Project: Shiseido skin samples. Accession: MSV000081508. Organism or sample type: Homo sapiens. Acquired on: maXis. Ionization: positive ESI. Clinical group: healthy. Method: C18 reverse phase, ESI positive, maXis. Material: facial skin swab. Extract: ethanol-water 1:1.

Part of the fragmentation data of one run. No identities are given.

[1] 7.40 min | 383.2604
{95.0836, 88} / {106.1258, 31} / {139.1586, 79} / {188.0490, 51} / {202.1650, 79} / {203.9103, 42} / {241.1996, 100} / {243.1977, 71} / {366.7552, 56} / {381.2644, 78}

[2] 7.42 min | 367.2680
{95.0577, 65} / {129.1622, 14} / {235.0486, 48} / {253.1282, 50} / {289.1673, 55} / {324.3202, 16} / {326.1696, 44} / {340.8835, 34} / {342.8724, 49} / {365.1454, 100} / {365.2747, 45}

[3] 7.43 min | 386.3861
{95.0832, 98} / {111.0129, 14} / {173.1435, 76} / {306.2882, 28} / {336.1527, 80} / {343.3232, 62} / {368.3862, 100} / {369.3920, 99} / {375.9626, 53} / {384.2216, 61} / {384.3055, 59}

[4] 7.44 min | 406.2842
{101.0581, 4} / {140.0367, 100} / {140.0728, 5} / {141.9413, 4} / {142.0355, 12} / {324.3322, 6} / {341.1804, 4} / {351.2238, 4} / {367.2655, 2} / {391.2124, 4}

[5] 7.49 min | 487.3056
{81.0289, 22} / {97.0643, 20} / {149.0294, 32} / {167.1457, 24} / {215.1289, 20} / {229.1029, 22} / {233.0662, 20} / {234.1893, 24} / {245.1407, 30} / {264.9179, 26} / {309.2785, 20} / {311.2924, 32} / {331.2461, 21} / {467.2761, 19} / {484.8448, 26} / {485.3029, 37} / {485.3483, 100} / {485.3762, 78}

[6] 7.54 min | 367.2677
{117.0912, 100} / {175.1463, 37} / {186.0957, 15} / {286.2392, 58} / {300.8734, 59} / {301.2082, 24} / {302.8810, 41} / {324.2411, 69} / {324.3326, 99} / {346.1862, 50} / {365.1343, 92}

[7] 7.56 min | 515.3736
{85.0985, 49} / {217.1145, 43} / {263.1657, 42} / {295.0764, 32} / {335.8474, 27} / {347.1505, 36} / {353.3145, 27} / {388.7446, 49} / {420.7999, 30} / {421.2627, 38} / {441.2356, 46} / {455.4554, 27} / {481.2987, 30} / {488.3056, 34} / {498.3848, 30} / {512.3677, 40} / {513.3375, 51} / {513.3770, 100}

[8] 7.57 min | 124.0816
{124.0398, 17} / {124.0876, 100}

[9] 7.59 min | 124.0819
{106.0664, 100}

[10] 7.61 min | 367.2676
{120.0041, 21} / {189.0034, 59} / {189.0206, 52} / {313.1976, 100} / {317.8026, 78} / {324.3169, 43} / {327.1890, 48} / {331.2177, 69} / {346.1867, 61} / {364.8738, 54}

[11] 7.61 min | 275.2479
{89.0588, 3} / {97.0616, 4} / {101.0570, 2} / {103.0702, 3} / {125.1320, 3} / {163.1282, 4} / {167.1504, 3} / {232.8843, 2} / {257.2469, 100} / {258.2466, 16}

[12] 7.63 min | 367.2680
{110.0808, 55} / {111.0804, 46} / {169.1609, 34} / {257.2257, 25} / {310.1808, 21} / {324.3143, 21} / {325.1704, 18} / {332.2108, 33} / {365.2638, 100}

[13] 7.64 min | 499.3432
{87.0481, 36} / {117.0892, 45} / {123.1163, 36} / {139.8881, 39} / {175.1432, 37} / {215.1625, 23} / {247.0905, 34} / {284.8034, 31} / {291.2135, 27} / {311.2904, 24} / {312.3041, 32} / {353.1458, 27} / {367.2708, 27} / {403.7957, 26} / {421.2450, 33} / {467.3430, 24} / {472.5349, 39} / {497.3700, 100}

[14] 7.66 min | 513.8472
{81.0297, 45} / {99.0788, 100} / {127.0775, 20} / {133.0910, 28} / {144.0862, 23} / {157.1201, 87} / {158.1206, 23} / {175.1328, 20} / {206.1374, 22} / {235.1563, 28} / {291.2165, 26} / {322.2222, 24} / {339.2014, 21} / {429.2741, 31} / {447.2949, 23} / {495.3213, 41} / {505.3594, 26} / {513.8472, 25}

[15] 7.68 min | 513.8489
{81.0306, 24} / {95.0851, 19} / {99.0785, 71} / {99.1148, 16} / {115.0740, 37} / {117.0921, 52} / {157.1210, 100} / {158.1242, 19} / {177.1135, 65} / {183.0272, 21} / {206.1379, 29} / {245.1480, 27} / {289.1663, 19} / {319.1578, 17} / {429.8685, 18} / {443.2616, 17} / {487.3282, 21} / {511.3447, 40}

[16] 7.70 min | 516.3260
{89.0593, 100} / {117.0906, 48} / {131.0689, 45} / {157.1245, 35} / {169.1910, 43} / {171.0602, 44} / {206.1271, 47} / {311.2992, 36} / {328.6827, 31} / {365.3156, 49} / {423.3534, 31} / {466.7170, 31} / {495.8191, 54} / {497.3297, 41} / {507.3392, 39} / {507.4927, 36} / {513.3732, 99} / {514.3773, 75}

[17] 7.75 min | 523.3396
{95.0863, 65} / {107.0846, 66} / {117.0906, 59} / {133.0871, 55} / {244.0739, 49} / {267.1342, 62} / {311.1617, 59} / {311.2978, 100} / {313.2752, 88} / {327.2301, 46} / {336.3867, 52} / {384.2874, 51} / {385.2711, 49} / {400.2173, 62} / {401.2527, 68} / {488.8094, 47} / {507.4483, 74} / {521.3387, 82}

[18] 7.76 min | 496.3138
{83.0875, 77} / {125.0950, 96} / {127.1587, 47} / {133.0845, 100} / {226.9543, 47} / {245.1594, 60} / {245.2196, 44} / {267.2639, 77} / {283.1716, 76} / {311.2972, 65} / {312.2946, 71} / {325.3152, 88} / {326.2151, 75} / {353.2057, 42} / {381.9967, 55} / {462.3075, 55} / {471.2632, 57} / {493.3526, 42}

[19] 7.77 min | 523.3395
{103.0723, 32} / {109.0994, 50} / {161.1142, 36} / {227.1171, 33} / {257.2342, 33} / {267.1161, 37} / {269.1726, 39} / {271.2533, 37} / {315.2853, 35} / {320.9303, 33} / {327.2036, 32} / {428.8399, 36} / {434.2615, 39} / {462.2113, 36} / {483.8624, 37} / {500.2314, 36} / {507.4319, 50} / {521.3430, 100}

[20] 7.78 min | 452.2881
{89.0580, 29} / {97.0940, 38} / {128.1489, 37} / {244.2167, 35} / {259.0592, 55} / {329.1949, 41} / {330.8875, 30} / {353.3076, 26} / {375.1961, 40} / {409.1687, 31} / {436.1364, 26} / {441.3198, 39} / {442.3233, 44} / {443.2955, 31} / {443.9088, 6} / {444.1689, 10} / {450.2652, 100}

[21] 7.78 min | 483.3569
{189.1169, 9} / {190.1163, 13} / {195.1713, 12} / {225.0933, 13} / {252.9998, 14} / {277.1046, 13} / {311.2961, 31} / {320.9024, 11} / {331.9438, 12} / {334.1509, 18} / {368.1956, 5} / {383.3289, 18} / {431.2332, 12} / {480.3757, 9} / {481.2567, 9} / {481.3009, 11} / {481.3572, 100} / {481.4161, 17}

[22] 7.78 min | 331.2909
{82.0697, 92} / {93.9589, 58} / {121.0681, 63} / {173.1351, 98} / {177.1638, 100} / {215.1595, 18} / {229.0823, 75} / {239.2410, 53} / {249.2909, 18} / {285.2557, 67} / {313.2868, 89} / {314.2892, 61} / {329.2225, 50}

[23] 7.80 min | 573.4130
{91.0564, 36} / {117.0861, 37} / {166.0921, 47} / {177.1098, 93} / {199.0896, 33} / {207.0998, 48} / {232.1277, 100} / {243.1228, 34} / {311.2941, 79} / {317.1531, 43} / {334.1883, 44} / {367.2374, 41} / {400.2795, 51} / {449.2419, 33} / {497.7071, 32} / {536.9934, 33} / {570.9363, 33} / {571.4293, 43}

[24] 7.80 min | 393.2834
{190.8900, 60} / {226.8949, 77} / {359.2194, 48} / {359.2779, 100}

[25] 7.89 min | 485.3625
{80.9447, 25} / {103.0796, 35} / {121.1118, 24} / {175.1312, 36} / {193.1474, 29} / {203.0839, 25} / {210.9112, 34} / {234.1752, 20} / {248.0959, 24} / {259.1254, 22} / {285.1694, 25} / {313.1938, 24} / {324.8728, 21} / {399.2417, 22} / {444.7500, 21} / {455.2917, 28} / {463.2961, 21} / {483.3617, 100}

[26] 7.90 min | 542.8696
{87.0442, 85} / {99.0776, 84} / {117.0931, 88} / {131.0868, 77} / {177.1268, 95} / {189.0440, 92} / {206.1413, 64} / {215.1669, 100} / {233.1755, 66} / {262.8996, 70} / {264.1775, 67} / {291.2150, 63} / {422.9915, 66} / {434.1796, 70} / {501.1560, 64} / {524.3357, 67} / {534.8781, 100} / {540.3991, 90}

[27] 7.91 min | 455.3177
{91.0547, 100} / {137.0973, 57} / {172.1239, 77} / {174.9524, 38} / {186.9855, 50} / {210.9716, 46} / {336.1499, 71} / {344.8138, 54} / {362.8486, 69} / {376.3506, 63} / {393.2110, 48} / {397.3215, 70} / {401.2153, 50} / {413.2553, 72} / {415.2250, 69} / {425.2583, 85} / {440.3344, 60} / {440.3621, 56}

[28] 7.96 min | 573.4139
{103.0733, 19} / {175.1344, 24} / {177.1074, 23} / {209.1388, 19} / {211.0878, 18} / {248.1823, 21} / {334.2038, 17} / {337.3080, 20} / {378.9508, 20} / {389.2460, 30} / {415.2528, 22} / {430.5085, 18} / {469.3162, 59} / {533.8010, 18} / {543.3864, 48} / {556.5090, 19} / {570.4547, 25} / {571.4113, 100}

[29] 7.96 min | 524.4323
{85.0990, 10} / {89.0606, 11} / {133.0840, 7} / {133.1025, 11} / {152.0975, 11} / {165.0876, 16} / {177.1104, 11} / {221.1318, 17} / {235.7896, 12} / {283.1728, 8} / {285.2442, 6} / {335.2591, 8} / {343.3244, 11} / {390.1110, 8} / {432.8082, 7} / {507.4279, 100} / {508.4337, 23} / {509.4325, 17}

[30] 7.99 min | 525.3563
{117.0917, 64} / {183.0948, 67} / {299.0110, 57} / {324.2190, 58} / {411.2934, 68} / {429.1712, 50} / {430.0657, 42} / {436.3615, 46} / {459.7658, 40} / {463.2567, 57} / {480.9170, 65} / {485.7664, 36} / {502.2391, 39} / {502.9157, 45} / {506.9652, 61} / {507.4263, 39} / {510.8387, 21} / {523.4099, 100}

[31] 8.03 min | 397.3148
{136.1203, 42} / {153.0647, 51} / {174.0514, 51} / {215.8868, 35} / {235.9014, 38} / {287.0751, 33} / {302.8577, 12} / {329.2345, 33} / {354.9713, 38} / {370.2245, 57} / {370.8101, 44} / {395.3148, 100} / {395.3606, 31}

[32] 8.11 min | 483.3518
{171.1008, 64} / {196.0852, 86} / {226.2119, 45} / {251.0436, 33} / {325.2651, 28} / {349.0215, 26} / {349.1303, 29} / {358.1884, 27} / {417.2951, 14} / {445.7145, 28} / {467.3772, 73} / {481.3130, 44} / {481.3796, 100} / {481.5108, 10}

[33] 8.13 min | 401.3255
{93.0690, 56} / {96.0845, 54} / {175.1067, 44} / {177.1272, 79} / {192.1829, 54} / {193.1165, 63} / {205.1889, 65} / {217.1571, 100} / {262.1188, 80} / {271.2162, 68} / {302.2544, 60} / {326.2707, 58} / {351.8057, 62} / {364.4006, 57} / {377.0119, 63} / {382.4047, 48} / {399.2960, 45} / {399.3563, 52}

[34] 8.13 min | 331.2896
{125.0306, 53} / {162.9031, 17} / {191.0767, 84} / {195.2082, 22} / {220.8783, 31} / {254.8161, 26} / {270.8458, 50} / {313.2892, 50} / {313.3603, 100} / {314.2881, 42} / {329.2353, 57}

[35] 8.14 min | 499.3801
{101.0878, 35} / {109.0638, 26} / {113.1357, 29} / {129.0507, 30} / {215.1222, 43} / {230.9417, 30} / {284.8069, 23} / {294.1571, 47} / {300.1235, 32} / {333.1111, 24} / {416.9162, 32} / {419.3691, 100} / {420.3739, 21} / {426.8373, 22} / {446.7020, 22} / {483.3554, 53} / {497.3486, 33} / {497.3822, 55}

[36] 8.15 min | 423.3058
{107.9632, 56} / {118.9748, 43} / {174.9880, 56} / {199.0219, 69} / {226.9408, 84} / {265.0602, 58} / {277.1039, 100} / {284.1967, 56} / {308.9092, 88} / {356.3398, 69} / {358.8663, 67} / {396.2364, 56} / {400.2313, 23} / {401.2708, 51} / {402.2267, 43} / {403.3181, 17} / {407.3357, 31} / {421.3177, 51}

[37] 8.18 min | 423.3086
{116.9794, 45} / {156.9828, 48} / {167.0328, 39} / {169.0623, 61} / {173.0153, 54} / {189.0028, 61} / {193.0540, 61} / {194.9946, 57} / {223.0959, 54} / {274.0727, 79} / {338.1642, 39} / {360.6776, 69} / {377.2219, 78} / {379.2126, 43} / {395.2267, 100} / {397.2304, 73} / {399.2098, 63} / {421.3218, 59}

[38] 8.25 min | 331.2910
{117.0733, 52} / {136.0774, 9} / {147.0932, 61} / {271.2422, 42} / {311.2725, 38} / {313.2898, 100} / {327.8891, 24} / {329.2010, 66}

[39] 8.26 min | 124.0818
{123.0540, 3} / {123.0904, 16} / {123.9604, 2} / {124.0416, 3} / {124.0864, 100}

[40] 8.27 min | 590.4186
{99.0785, 43} / {105.0679, 21} / {117.0763, 31} / {117.0884, 38} / {125.1311, 20} / {151.1102, 21} / {157.1206, 100} / {174.0692, 26} / {215.1638, 67} / {233.1722, 70} / {235.1638, 22} / {255.1558, 24} / {261.7104, 32} / {371.2394, 38} / {450.2665, 24} / {585.4023, 23} / {587.3062, 50} / {588.3243, 29}

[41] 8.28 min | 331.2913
{95.0139, 82} / {99.0622, 100} / {113.0724, 87} / {117.0713, 59} / {162.9073, 56} / {165.0933, 74} / {183.9694, 54} / {191.1792, 69} / {194.0969, 70} / {284.8075, 46} / {294.1790, 47} / {313.1980, 49} / {313.2873, 69} / {315.8731, 39} / {329.1906, 64}

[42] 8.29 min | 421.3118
{99.0804, 74} / {104.1203, 15} / {189.1221, 63} / {202.8674, 53} / {244.8446, 60} / {245.8879, 48} / {277.7954, 44} / {280.9068, 100} / {303.2204, 65} / {315.7870, 42} / {338.1034, 45} / {340.3504, 16} / {373.9753, 74} / {377.3198, 72} / {396.1952, 18} / {398.8181, 44} / {406.3014, 47} / {419.2724, 60}

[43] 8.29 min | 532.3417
{113.1323, 62} / {133.0867, 65} / {143.0882, 63} / {251.1720, 48} / {274.8660, 53} / {289.1637, 48} / {349.7614, 45} / {365.0300, 52} / {455.2960, 55} / {471.2849, 100} / {472.3310, 35} / {491.4328, 58} / {499.3635, 33} / {520.6638, 52} / {521.3871, 67} / {528.0511, 52} / {530.1964, 56} / {530.4169, 49}

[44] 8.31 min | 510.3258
{89.0583, 100} / {133.1006, 31} / {139.1429, 35} / {151.1120, 23} / {177.1144, 47} / {184.8886, 24} / {211.1674, 28} / {243.0350, 36} / {283.1758, 16} / {385.2513, 24} / {405.2160, 17} / {419.2168, 27} / {425.9301, 16} / {441.3646, 31} / {493.3926, 17} / {499.3689, 25} / {507.3238, 33} / {507.4148, 30}

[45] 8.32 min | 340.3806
{242.8509, 34} / {253.2552, 27} / {296.2999, 100} / {338.1067, 42}

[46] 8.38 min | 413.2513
{119.0831, 31} / {147.0308, 9} / {171.0624, 9} / {177.1369, 35} / {189.0103, 24} / {207.0301, 46} / {216.0911, 28} / {301.1453, 50} / {313.1265, 60} / {363.8812, 20} / {366.4100, 41} / {366.8390, 26} / {378.4356, 24} / {396.4193, 100} / {397.4240, 22}

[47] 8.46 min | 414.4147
{109.0966, 31} / {169.0291, 28} / {185.1329, 26} / {261.8895, 10} / {284.8048, 30} / {284.8628, 18} / {294.0400, 5} / {378.4025, 22} / {379.4061, 11} / {389.9391, 29} / {396.3839, 8} / {396.4194, 100} / {397.4227, 51} / {398.2995, 14} / {398.4229, 14}

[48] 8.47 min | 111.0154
{97.0091, 75} / {100.0129, 100}

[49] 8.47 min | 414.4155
{82.9446, 57} / {123.1183, 22} / {231.1226, 29} / {244.0992, 57} / {309.7057, 13} / {366.4033, 19} / {396.3797, 43} / {396.4146, 85} / {397.4276, 100}

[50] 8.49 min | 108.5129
{99.5108, 76} / {108.5165, 100}

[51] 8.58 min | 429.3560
{162.0187, 100} / {167.0643, 69} / {191.1334, 32} / {208.9182, 51} / {220.2060, 54} / {259.1522, 34} / {313.2599, 70} / {384.8584, 30} / {398.7516, 57} / {407.3472, 40} / {427.2740, 38} / {427.3429, 55}

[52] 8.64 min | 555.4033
{190.8976, 46} / {208.9422, 80} / {217.9648, 91} / {291.9194, 71} / {303.1695, 54} / {304.8222, 55} / {343.7585, 70} / {355.0676, 48} / {410.8494, 50} / {431.2545, 100} / {442.3004, 50} / {470.7436, 67} / {512.1622, 38} / {534.6303, 46} / {552.5222, 90} / {553.3713, 68} / {553.4125, 88} / {553.5060, 39}

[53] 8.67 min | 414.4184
{109.0948, 26} / {173.1325, 17} / {220.8143, 5} / {240.9248, 24} / {242.8433, 15} / {274.8747, 6} / {301.1338, 20} / {302.7968, 12} / {358.8151, 15} / {366.4075, 64} / {373.9665, 18} / {396.4224, 100} / {397.4279, 16} / {397.8622, 10}

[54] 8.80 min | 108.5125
{76.9346, 82} / {108.5147, 100}

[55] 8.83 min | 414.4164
{123.0570, 15} / {151.9128, 4} / {208.9128, 38} / {295.1608, 7} / {301.1383, 28} / {367.4078, 30} / {394.4124, 17} / {396.4214, 100} / {397.4229, 34} / {398.7300, 14} / {412.0914, 15}

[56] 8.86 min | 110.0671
{109.0754, 73} / {109.4021, 5} / {110.0693, 100}

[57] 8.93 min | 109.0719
{109.0746, 100}

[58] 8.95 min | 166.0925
{119.9578, 19} / {124.0855, 47} / {125.0800, 27} / {126.0985, 17} / {166.0959, 100}

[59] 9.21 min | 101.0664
{101.0706, 100}

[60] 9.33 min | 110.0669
{109.0728, 84} / {110.0711, 100}

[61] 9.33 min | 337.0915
{193.1257, 92} / {262.1407, 17} / {281.1627, 100} / {319.2723, 89} / {335.2162, 43}

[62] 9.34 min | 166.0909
{124.0850, 100}

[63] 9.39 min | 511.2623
{142.9363, 100} / {142.9751, 7} / {143.0008, 9} / {144.9351, 9} / {147.0715, 3} / {239.1349, 8} / {274.1801, 6} / {276.8648, 9} / {356.9082, 4} / {365.7953, 8} / {494.4706, 4}

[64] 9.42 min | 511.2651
{103.0727, 5} / {142.9374, 100} / {142.9777, 6} / {144.9357, 10} / {160.9485, 8} / {161.9489, 5} / {210.8886, 6} / {232.1271, 5} / {284.8732, 4} / {302.2171, 4} / {319.1881, 4} / {345.2022, 3} / {381.1617, 3} / {393.1501, 4} / {469.3839, 6} / {483.7992, 4} / {492.9198, 3} / {509.3688, 3}

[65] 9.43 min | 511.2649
{123.1137, 2} / {142.9377, 100} / {160.9485, 12} / {185.9474, 3} / {210.0800, 3} / {211.1296, 3} / {233.0665, 3} / {285.0991, 2} / {469.3812, 5} / {470.3701, 3} / {508.2740, 2} / {509.4164, 6}

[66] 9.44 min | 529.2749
{84.0406, 12} / {115.0762, 18} / {142.9370, 100} / {144.9357, 24} / {147.0205, 4} / {147.1018, 9} / {158.1265, 11} / {160.9460, 13} / {190.9007, 10} / {193.1077, 14} / {257.0958, 10} / {311.1886, 5} / {336.9817, 5} / {369.3609, 16} / {511.2809, 50} / {512.2800, 15} / {522.3828, 5} / {527.2640, 10}

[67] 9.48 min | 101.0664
{101.0704, 100} / {101.1123, 12}

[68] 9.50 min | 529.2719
{119.0919, 6} / {142.9366, 100} / {144.9350, 12} / {158.9152, 7} / {160.9471, 9} / {192.9141, 5} / {255.2269, 6} / {360.9690, 5} / {364.7881, 7} / {481.4577, 4} / {506.6665, 4} / {511.2817, 74} / {511.3515, 7} / {512.2943, 12} / {513.2825, 4} / {526.2586, 5} / {527.2322, 7} / {527.6289, 5}

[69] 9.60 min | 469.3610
{212.8848, 11} / {287.1649, 51} / {288.1812, 100} / {405.1403, 11} / {466.4828, 33}

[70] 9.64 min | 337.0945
{302.1713, 97} / {319.2955, 93} / {335.2155, 100}

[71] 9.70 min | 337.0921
{318.9901, 97} / {325.3851, 28} / {335.2149, 100}

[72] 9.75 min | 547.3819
{159.9784, 21} / {165.0208, 15} / {193.0132, 68} / {194.0096, 20} / {201.0498, 23} / {221.1540, 15} / {305.1340, 100} / {306.1415, 45} / {323.1501, 35} / {371.2174, 29} / {417.1795, 18} / {427.2615, 25} / {428.7609, 22} / {435.2700, 44} / {502.2108, 18} / {511.2732, 40} / {545.3838, 15} / {545.4846, 23}

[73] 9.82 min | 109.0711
{109.0752, 100}

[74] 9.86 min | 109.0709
{108.0881, 11} / {109.0751, 100}
